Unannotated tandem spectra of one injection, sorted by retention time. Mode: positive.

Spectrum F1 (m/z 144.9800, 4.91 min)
m/z	intensidad
62.9296	14
103.9557	12
121.9663	100
144.9823	6

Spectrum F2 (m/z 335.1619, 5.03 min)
m/z	intensidad
57.0340	1
57.0706	1
69.0454	1
69.0703	1
71.0861	1
81.0703	1
85.1013	1
89.0600	1
91.0546	1
95.0859	1
97.1016	1
109.1015	1
121.1014	1
123.1174	1
173.0574	1
184.0251	1
194.9086	1
225.0619	1
335.1624	100

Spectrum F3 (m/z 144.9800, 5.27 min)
m/z	intensidad
62.9296	13
103.9557	12
121.9663	100
144.9824	6

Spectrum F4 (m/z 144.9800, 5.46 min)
m/z	intensidad
62.9296	14
103.9557	12
121.9663	100
144.9824	7

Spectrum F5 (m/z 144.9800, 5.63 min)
m/z	intensidad
62.9296	14
103.9557	12
121.9664	100
144.9824	7

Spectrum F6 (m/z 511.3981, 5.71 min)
m/z	intensidad
57.0705	1
73.0288	1
85.1014	1
89.0600	2
133.0860	1
511.3982	100

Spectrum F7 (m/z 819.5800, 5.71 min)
m/z	intensidad
60.0813	2
86.0967	10
89.0600	3
125.0000	3
184.0737	100
185.0767	2
819.5825	11

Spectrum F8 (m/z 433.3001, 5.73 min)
m/z	intensidad
89.0598	22
119.0856	15
133.0860	9
135.0805	6
151.0968	17
197.0121	22
198.9910	11
213.0071	28
214.9862	44
229.0021	100
230.9817	11
232.9967	25
247.0123	38
248.9916	10
252.0182	8
267.0901	17
281.1058	20
283.0852	17
297.1020	11
299.0807	10
415.2729	9
433.2983	71

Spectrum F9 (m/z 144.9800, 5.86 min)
m/z	intensidad
62.9296	14
103.9557	13
121.9663	100
144.9824	8

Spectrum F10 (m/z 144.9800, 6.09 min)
m/z	intensidad
62.9296	14
103.9557	12
121.9663	100
144.9823	7

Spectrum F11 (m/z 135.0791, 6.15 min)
m/z	intensidad
79.0548	4
84.0319	4
89.9555	4
91.0008	4
93.0449	81
94.0528	76
95.0605	19
96.0686	5
100.0059	9
108.0681	6
109.0407	4
109.0761	9
135.0789	100

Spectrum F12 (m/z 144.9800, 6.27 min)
m/z	intensidad
62.9296	14
103.9557	13
121.9663	100
144.9824	8

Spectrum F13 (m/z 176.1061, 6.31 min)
m/z	intensidad
54.0344	5
68.0499	4
82.0528	44
83.0606	4
93.0449	8
94.0527	23
95.0606	33
108.0684	9
120.0558	8
134.0715	46
135.0793	100
136.0865	5
153.0900	4
161.0825	10
176.1060	87

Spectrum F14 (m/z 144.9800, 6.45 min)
m/z	intensidad
62.9296	15
103.9557	13
121.9663	100
144.9824	8

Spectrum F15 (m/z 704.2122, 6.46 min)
m/z	intensidad
73.0472	6
86.0966	10
91.0576	31
114.0739	2
125.0003	7
167.0560	8
184.0737	100
185.0771	4
223.0638	13
225.0423	12
268.9767	2
281.0503	2
285.0098	15
299.0612	26
355.0708	23
356.0702	6
359.0308	12
360.0292	2
371.1028	4

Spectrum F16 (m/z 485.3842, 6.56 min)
m/z	intensidad
52.9022	3
155.0196	3
167.0191	7
169.0346	7
171.0139	27
185.0301	68
200.1511	3
443.2518	3
450.3907	3
485.3853	100

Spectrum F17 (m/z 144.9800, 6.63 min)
m/z	intensidad
62.9296	15
103.9558	14
121.9664	100
144.9824	7

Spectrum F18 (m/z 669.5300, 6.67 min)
m/z	intensidad
69.0451	30
91.0579	2
197.0123	3
213.0071	8
214.9861	10
229.0015	32
230.9814	4
232.9969	4
247.0122	10
263.1876	3
283.2632	13
311.2947	12
312.2967	4
329.1172	5
339.2289	100
340.2277	8
507.4171	92
508.4162	13
583.4127	4
651.5159	4
653.4917	3
669.5244	63

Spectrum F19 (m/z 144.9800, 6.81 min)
m/z	intensidad
62.9296	14
103.9557	13
121.9663	100
144.9824	8

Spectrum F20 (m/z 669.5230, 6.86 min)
m/z	intensidad
69.0451	27
213.0058	8
214.9852	9
229.0014	20
247.0114	5
283.2620	13
311.2937	14
312.2973	6
339.2287	98
340.2311	17
401.1318	5
415.2267	5
457.1934	11
507.4169	100
508.4179	17
513.2587	16
514.2592	12
569.3222	9
570.3228	5
583.4194	5
651.5131	5
669.5244	79

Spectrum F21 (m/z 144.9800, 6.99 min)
m/z	intensidad
62.9296	14
103.9557	16
121.9663	100
144.9824	7

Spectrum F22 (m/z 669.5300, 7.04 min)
m/z	intensidad
69.0453	28
197.0117	4
213.0073	6
214.9857	11
217.0607	3
229.0017	24
232.9981	4
247.0113	6
248.9899	3
283.2632	13
311.2933	11
312.2989	5
334.3614	4
339.2289	100
340.2317	14
372.1356	3
376.9220	3
507.4165	78
508.4179	13
609.8447	3
651.5046	5
669.5245	89

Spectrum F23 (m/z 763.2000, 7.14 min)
m/z	intensidad
73.0472	14
86.0967	11
91.0576	62
184.0736	100
185.0773	28
186.0779	14
223.0641	25
224.0647	10
225.0430	17
227.0411	8
285.0090	17
286.0095	9
287.0073	11
299.0609	29
300.0620	18
301.0593	19
355.0706	22
356.0714	20
357.0692	28
358.0699	8
371.1025	8
373.1022	9

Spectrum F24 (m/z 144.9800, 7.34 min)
m/z	intensidad
62.9296	16
103.9557	17
121.9663	100
144.9824	7

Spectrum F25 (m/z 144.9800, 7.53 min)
m/z	intensidad
62.9296	14
103.9557	16
121.9662	100
144.9823	7

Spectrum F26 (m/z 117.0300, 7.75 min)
m/z	intensidad
58.0657	3
59.0735	4
67.9353	4
72.9375	3
74.0968	3
83.9939	11
87.0042	21
92.9992	100
93.9994	5
94.0120	23
96.0092	3
102.0044	8
103.0173	4
111.9685	3
113.9639	49

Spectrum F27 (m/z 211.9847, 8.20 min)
m/z	intensidad
82.0265	26
84.9600	58
88.9527	100
89.0597	19
102.9701	9
106.9633	25
124.9738	5
125.9705	10
127.9688	9
129.9792	18
142.9814	5
143.9969	29
147.9898	39
160.9883	5
169.9611	5
170.9580	8
170.9846	7
188.9223	8
193.9298	9
195.1234	6

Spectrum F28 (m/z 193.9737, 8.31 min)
m/z	intensidad
58.0657	22
82.9334	9
107.9600	100
108.9610	30
109.9588	43
111.9685	12
118.9547	3
129.9790	11
130.0170	3
135.0441	70
141.9701	22
142.9784	22
149.0599	4
151.9499	25
152.9500	10
153.9485	9
169.9605	23
169.9743	7
170.9594	8
170.9729	47
171.9589	8
176.9722	8

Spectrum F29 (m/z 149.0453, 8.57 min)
m/z	intensidad
51.9406	11
67.0295	34
67.9353	85
68.9432	4
85.9457	7
93.0698	4
105.9632	40
119.9508	4
121.0286	7
121.9662	37
122.0194	19
125.9620	8
126.9448	5
126.9721	100
128.9515	10
130.9673	5
131.0492	4
132.0029	5
140.9513	49
144.9828	64
146.9745	15
149.0444	13

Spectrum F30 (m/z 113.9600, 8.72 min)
m/z	intensidad
71.9406	16
72.9375	100
73.0471	6
89.9510	2
90.9478	48
91.0575	26
108.9584	13
113.9638	15

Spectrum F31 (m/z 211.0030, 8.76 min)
m/z	intensidad
56.9654	66
72.9375	10
74.9756	4
84.9600	18
86.0963	2
97.9914	47
102.9706	3
112.9665	2
113.9639	100
116.0021	51
131.9743	49
134.0128	5
143.9968	5
164.9710	4
187.9649	3
193.0136	11
205.9267	2

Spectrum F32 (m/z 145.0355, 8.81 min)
m/z	intensidad
56.9654	4
60.9386	4
62.9296	10
75.9457	3
77.9411	4
84.9600	30
97.0078	5
102.9704	8
103.9556	8
116.9521	6
116.9721	27
117.9596	7
117.9810	8
118.9676	47
119.9754	17
120.9810	5
121.9663	80
122.0194	100
128.9783	6
134.9624	6
135.9700	4
137.9840	8

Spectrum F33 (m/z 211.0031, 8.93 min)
m/z	intensidad
56.9654	100
57.0703	4
72.9374	12
74.9756	4
84.9600	23
90.9482	4
95.0853	4
97.9915	91
102.9704	5
113.9639	86
116.0020	81
118.0493	3
120.9805	3
131.9745	45
134.0126	11
143.9971	12
164.9711	6
182.9805	3
186.9646	3
188.9241	3
193.0129	11
193.9297	8

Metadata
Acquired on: Q Exactive
Sample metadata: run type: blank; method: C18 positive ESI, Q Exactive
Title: Amerindians UrbanizationGradient
Keywords: feces, urine, skin, urban
